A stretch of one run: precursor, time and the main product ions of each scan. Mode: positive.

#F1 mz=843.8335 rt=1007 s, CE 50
(767.443,100)

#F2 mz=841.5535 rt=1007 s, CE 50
(467.191,37);
(477.256,35);
(497.215,32);
(542.289,29);
(553.312,38);
(637.345,63);
(654.360,90);
(656.364,46);
(749.441,32);
(767.450,100);
(773.422,46);
(813.424,38)

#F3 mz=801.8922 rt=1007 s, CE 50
(416.308,57);
(798.792,100)

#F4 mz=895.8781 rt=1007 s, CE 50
(845.478,100)

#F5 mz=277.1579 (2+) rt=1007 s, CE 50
(60.044,42);
(61.290,18);
(65.463,18);
(70.065,22);
(84.080,100);
(101.722,15);
(129.102,54);
(136.076,31);
(338.183,25)

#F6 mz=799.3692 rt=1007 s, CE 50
(510.180,37);
(654.364,57);
(767.442,56);
(799.358,100)

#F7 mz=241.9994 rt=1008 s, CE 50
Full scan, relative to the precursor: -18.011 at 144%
(59.048,93);
(61.320,100);
(86.545,93);
(123.550,87)

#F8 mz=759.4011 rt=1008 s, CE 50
(759.309,100);
(882.360,76);
(1692.449,85)

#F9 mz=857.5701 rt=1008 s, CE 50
(446.223,83);
(531.215,82);
(790.487,100)

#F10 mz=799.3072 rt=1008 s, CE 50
(538.987,68);
(654.348,100);
(768.438,74)

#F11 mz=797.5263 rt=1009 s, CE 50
(467.184,65);
(553.302,62);
(637.324,51);
(641.342,63);
(654.365,100);
(655.359,62);
(726.376,58);
(767.444,70)

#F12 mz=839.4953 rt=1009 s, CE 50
(110.071,100);
(120.081,38);
(129.103,31);
(168.112,24);
(742.381,26)

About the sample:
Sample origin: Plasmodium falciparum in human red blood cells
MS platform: Thermo Orbitrap Exploris 240
Sample: strain: PfD7-GFP; health: infected; time: 8 h; dose: 41 µM; material: red blood cells; chromatography: HILIC; Atlantis Premier BEH Z-HILIC (100 x 2.1mm, 1.7um)
Dataset: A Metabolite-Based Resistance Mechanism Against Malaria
